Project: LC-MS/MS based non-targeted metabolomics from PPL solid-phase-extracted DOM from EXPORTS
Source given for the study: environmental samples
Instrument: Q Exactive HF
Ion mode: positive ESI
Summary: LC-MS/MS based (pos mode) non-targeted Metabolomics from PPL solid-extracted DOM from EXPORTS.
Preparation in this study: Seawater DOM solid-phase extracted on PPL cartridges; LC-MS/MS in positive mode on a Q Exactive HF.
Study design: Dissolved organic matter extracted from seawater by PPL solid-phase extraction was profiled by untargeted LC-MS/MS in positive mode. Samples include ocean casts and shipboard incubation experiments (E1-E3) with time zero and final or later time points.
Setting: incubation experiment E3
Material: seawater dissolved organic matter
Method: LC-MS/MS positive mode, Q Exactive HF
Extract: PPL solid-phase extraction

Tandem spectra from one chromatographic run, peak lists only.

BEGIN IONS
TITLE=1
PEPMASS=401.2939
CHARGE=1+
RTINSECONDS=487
303.3387 2
239.0316 2
217.7771 11
193.0553 3
183.1627 12
171.1155 2
159.1167 3
157.1010 3
147.1857 4
135.0799 3
133.1016 3
119.0851 3
87.0565 2
81.0702 3
74.0970 100
70.0545 2
57.0704 3
END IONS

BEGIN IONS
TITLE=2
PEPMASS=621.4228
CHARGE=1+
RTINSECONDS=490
621.4183 5
410.7762 3
185.1594 14
183.1626 46
174.1481 2
147.1855 7
74.0970 100
END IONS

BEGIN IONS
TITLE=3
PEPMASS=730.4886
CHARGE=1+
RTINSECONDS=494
361.7006 3
303.3237 4
237.9885 4
218.1537 12
185.1587 16
183.1623 87
147.1849 14
74.0970 100
57.0706 3
END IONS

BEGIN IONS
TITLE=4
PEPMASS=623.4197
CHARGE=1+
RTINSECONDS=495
543.3712 3
223.9150 5
185.1595 27
183.1626 38
155.9908 3
147.1856 9
116.1141 4
78.0253 3
74.0970 100
57.0706 3
END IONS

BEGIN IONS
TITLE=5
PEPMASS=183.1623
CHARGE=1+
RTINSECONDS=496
177.9568 2
168.0936 4
159.9695 6
159.9451 4
155.9748 3
155.0856 3
141.9586 3
137.1326 2
131.9745 9
123.0804 3
113.9640 22
109.1013 3
99.0446 2
97.9691 3
95.0860 5
90.9479 2
81.0705 3
74.0970 100
72.9378 5
57.0706 10
56.9431 3
END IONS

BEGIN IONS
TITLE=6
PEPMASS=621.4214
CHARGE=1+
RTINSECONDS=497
621.4180 79
303.3276 3
217.7632 8
185.1592 13
183.1620 46
161.0957 2
147.1857 10
82.0494 2
75.1005 3
74.0970 100
69.0451 4
58.0813 2
57.0706 3
END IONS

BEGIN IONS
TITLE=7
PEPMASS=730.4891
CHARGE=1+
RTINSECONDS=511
440.6757 3
401.2918 3
375.9919 3
303.3144 3
294.2266 3
292.2282 5
291.7800 3
226.1858 2
218.1525 13
185.1601 17
183.9565 3
183.1625 91
147.1858 12
141.8762 2
139.9649 3
93.0589 3
77.9162 3
74.0971 100
63.9521 3
END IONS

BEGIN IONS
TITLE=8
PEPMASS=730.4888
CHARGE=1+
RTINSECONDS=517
648.6352 2
627.1748 2
595.9653 3
521.2895 2
388.3299 2
303.3278 2
292.2270 4
282.2583 3
237.2695 2
185.1588 12
183.1624 68
147.1859 11
127.1290 2
100.9161 3
74.0970 100
57.0706 2
END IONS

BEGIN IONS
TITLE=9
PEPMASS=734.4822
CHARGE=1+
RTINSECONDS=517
605.4517 5
471.1339 5
382.3282 5
185.1591 43
183.1619 43
147.1857 9
114.9881 5
87.0284 5
74.0970 100
57.0709 5
END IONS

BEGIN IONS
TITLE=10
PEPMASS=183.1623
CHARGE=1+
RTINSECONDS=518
168.0935 3
159.9694 5
159.9460 4
155.9751 3
155.0865 2
141.9590 3
131.9744 10
118.9677 4
113.9641 22
109.1016 2
97.9690 3
95.0861 4
81.0704 4
74.0971 100
72.9379 6
57.0706 10
56.9428 2
END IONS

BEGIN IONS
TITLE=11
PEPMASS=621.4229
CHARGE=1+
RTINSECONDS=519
185.1595 11
183.1626 50
147.1855 8
74.0970 100
57.0705 2
54.9632 2
END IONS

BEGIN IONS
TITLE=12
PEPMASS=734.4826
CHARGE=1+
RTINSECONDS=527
333.1722 5
303.3349 11
261.1977 4
185.1597 31
183.1622 36
147.1852 10
118.0737 5
98.9957 5
74.0970 100
68.0559 4
END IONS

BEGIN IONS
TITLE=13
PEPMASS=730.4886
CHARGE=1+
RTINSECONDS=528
514.6700 2
401.2950 3
329.1056 2
292.2263 4
245.9869 3
220.0933 9
185.1591 16
183.1624 80
147.1853 11
113.8855 2
74.0970 100
END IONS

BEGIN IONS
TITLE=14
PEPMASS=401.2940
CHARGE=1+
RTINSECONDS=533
242.8362 2
183.1624 11
147.1858 3
121.1012 3
74.0970 100
57.0706 3
54.9930 2
END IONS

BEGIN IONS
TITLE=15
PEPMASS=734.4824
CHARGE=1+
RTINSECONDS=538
649.3233 6
585.8158 6
303.3225 6
294.2242 7
217.8914 8
217.8684 25
213.1592 4
186.0096 4
185.1589 40
183.1623 38
147.1852 14
75.1001 5
74.0970 100
51.0816 4
END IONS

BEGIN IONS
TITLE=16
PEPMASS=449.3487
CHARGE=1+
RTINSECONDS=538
449.3503 3
376.2593 100
302.1865 7
293.1858 5
292.2019 4
209.1286 3
74.0970 93
57.0706 10
END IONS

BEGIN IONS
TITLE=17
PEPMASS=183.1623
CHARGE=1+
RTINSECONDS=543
168.0930 3
159.9693 4
155.9743 2
155.0858 2
141.9590 3
131.9745 8
123.0806 2
118.9677 2
113.9639 19
109.1012 3
105.0338 100
95.0857 4
95.0494 3
90.9480 2
81.0702 3
74.0970 71
72.9376 4
57.0706 9
56.9428 3
END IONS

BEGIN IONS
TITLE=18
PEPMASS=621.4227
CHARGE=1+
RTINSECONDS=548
262.0254 2
185.1594 14
183.1623 52
147.1857 10
74.0971 100
72.8785 2
END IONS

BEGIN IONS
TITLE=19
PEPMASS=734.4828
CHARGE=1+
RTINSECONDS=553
387.4402 4
303.3226 6
294.2249 5
284.7387 5
220.0187 10
219.9972 6
185.1591 30
183.1620 39
147.1857 8
126.9140 5
74.0971 100
69.0668 4
62.9515 4
59.9052 4
END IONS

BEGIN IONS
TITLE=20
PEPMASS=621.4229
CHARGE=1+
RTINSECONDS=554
303.3236 3
218.9224 5
185.1599 13
183.1623 65
147.1852 13
74.0970 100
57.0705 2
END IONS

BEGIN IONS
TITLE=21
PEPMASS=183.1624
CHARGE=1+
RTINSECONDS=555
168.0932 3
159.9693 5
159.9444 3
159.9305 3
155.0858 3
141.9588 3
137.0022 3
131.9743 8
123.0807 2
118.9918 5
118.9676 6
113.9638 22
109.1014 4
105.0338 15
97.9695 2
95.0858 3
90.9484 3
81.0705 3
74.0970 100
72.9378 4
67.0548 2
57.0706 11
END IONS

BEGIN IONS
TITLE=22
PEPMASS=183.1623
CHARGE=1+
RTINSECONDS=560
168.0936 5
159.9695 4
159.9447 2
155.9754 3
155.0859 5
141.9838 2
137.0963 3
137.0028 3
136.0012 3
132.9601 2
131.9743 9
118.9914 3
118.9678 9
113.9640 23
109.1016 3
105.0340 14
97.9694 2
95.0860 5
81.0704 5
74.0970 100
72.9378 5
67.0547 3
57.0707 12
END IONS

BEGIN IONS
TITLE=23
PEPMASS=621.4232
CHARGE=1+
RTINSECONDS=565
315.7052 2
303.3238 4
297.7290 2
293.0947 2
217.8796 12
185.1593 11
183.1624 50
147.1857 9
74.0971 100
END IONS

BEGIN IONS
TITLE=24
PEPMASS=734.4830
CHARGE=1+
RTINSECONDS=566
303.3114 6
266.1530 4
235.8203 5
219.2596 10
219.2355 9
186.9853 4
185.1593 34
184.1656 4
183.1619 37
147.1858 9
85.0996 5
74.0971 100
57.0707 6
56.0790 4
END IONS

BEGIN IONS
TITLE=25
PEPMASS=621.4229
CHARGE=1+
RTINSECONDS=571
239.1828 2
223.7439 2
185.1597 12
183.1625 52
147.1859 9
138.9968 2
74.0970 100
57.0706 4
END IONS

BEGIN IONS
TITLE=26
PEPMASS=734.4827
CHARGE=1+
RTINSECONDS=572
303.3302 6
255.2043 4
220.0638 10
185.1593 30
183.1625 35
147.1846 8
112.9531 4
81.0707 5
74.0970 100
57.0706 6
END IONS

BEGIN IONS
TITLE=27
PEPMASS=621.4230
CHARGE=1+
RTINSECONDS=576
249.1356 3
185.1595 14
183.1622 47
147.1858 9
74.0971 100
END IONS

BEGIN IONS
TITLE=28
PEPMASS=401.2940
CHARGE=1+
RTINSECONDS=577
343.1314 10
221.1942 5
183.1620 12
147.1858 4
145.1007 3
81.0701 2
80.9482 4
74.0971 100
57.0708 4
END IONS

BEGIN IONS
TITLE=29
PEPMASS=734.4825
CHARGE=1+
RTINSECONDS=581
366.2509 5
221.1535 5
221.1299 13
185.1597 32
183.1624 36
173.7963 5
161.8465 5
147.1854 10
74.0971 100
END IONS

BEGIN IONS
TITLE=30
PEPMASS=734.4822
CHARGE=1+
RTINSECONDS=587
220.9194 14
220.8967 6
185.1589 35
183.1627 42
147.1858 9
81.0116 5
74.0970 100
71.0431 4
END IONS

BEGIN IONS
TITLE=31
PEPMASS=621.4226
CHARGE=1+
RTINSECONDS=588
303.3243 4
217.0015 17
185.1590 12
183.1624 48
147.1858 8
74.0971 100
END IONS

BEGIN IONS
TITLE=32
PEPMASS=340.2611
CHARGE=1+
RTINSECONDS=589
220.0106 2
219.9894 3
211.1083 2
155.0474 5
98.9846 39
74.0970 100
57.0706 11
END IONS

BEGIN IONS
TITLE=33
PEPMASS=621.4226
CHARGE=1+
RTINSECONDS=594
621.4238 16
375.8208 2
303.3308 3
223.1707 3
191.8957 3
185.1598 17
183.1624 52
147.1859 11
74.0971 100
END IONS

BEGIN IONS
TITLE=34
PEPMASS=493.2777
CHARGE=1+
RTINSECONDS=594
493.2776 100
435.2712 10
430.4520 4
303.3313 6
104.0403 4
102.1117 5
74.0970 20
END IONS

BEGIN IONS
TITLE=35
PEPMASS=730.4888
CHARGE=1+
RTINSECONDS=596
650.4477 6
303.3214 3
294.2248 4
292.2285 6
279.0787 3
219.9722 5
219.9477 5
185.1597 16
183.1624 78
147.1857 13
74.0971 100
END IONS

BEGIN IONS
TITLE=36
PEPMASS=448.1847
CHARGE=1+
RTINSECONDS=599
127.0657 3
74.0970 100
65.8972 3
57.0704 11
END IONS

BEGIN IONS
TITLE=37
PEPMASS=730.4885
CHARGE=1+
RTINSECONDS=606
650.4496 6
605.4165 3
586.9174 3
303.3446 5
303.3088 4
294.2254 3
292.2251 3
216.9164 6
216.8912 17
188.0863 3
185.1592 16
183.1624 81
147.1851 14
142.0790 3
74.0970 100
END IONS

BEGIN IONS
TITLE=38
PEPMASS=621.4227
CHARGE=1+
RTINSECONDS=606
621.4202 5
222.8511 4
185.1592 12
183.1624 45
147.1860 8
74.0970 100
57.0706 3
END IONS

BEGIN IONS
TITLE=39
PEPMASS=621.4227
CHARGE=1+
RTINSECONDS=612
621.4191 4
217.8180 4
217.7924 8
185.1588 12
183.1624 48
147.1853 10
74.0970 100
57.0706 2
END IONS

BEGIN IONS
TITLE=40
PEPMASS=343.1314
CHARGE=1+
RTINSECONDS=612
343.1310 100
303.3103 6
257.7613 5
218.0300 13
218.0041 9
187.1125 6
147.1167 15
95.0858 8
90.0921 4
71.9534 5
END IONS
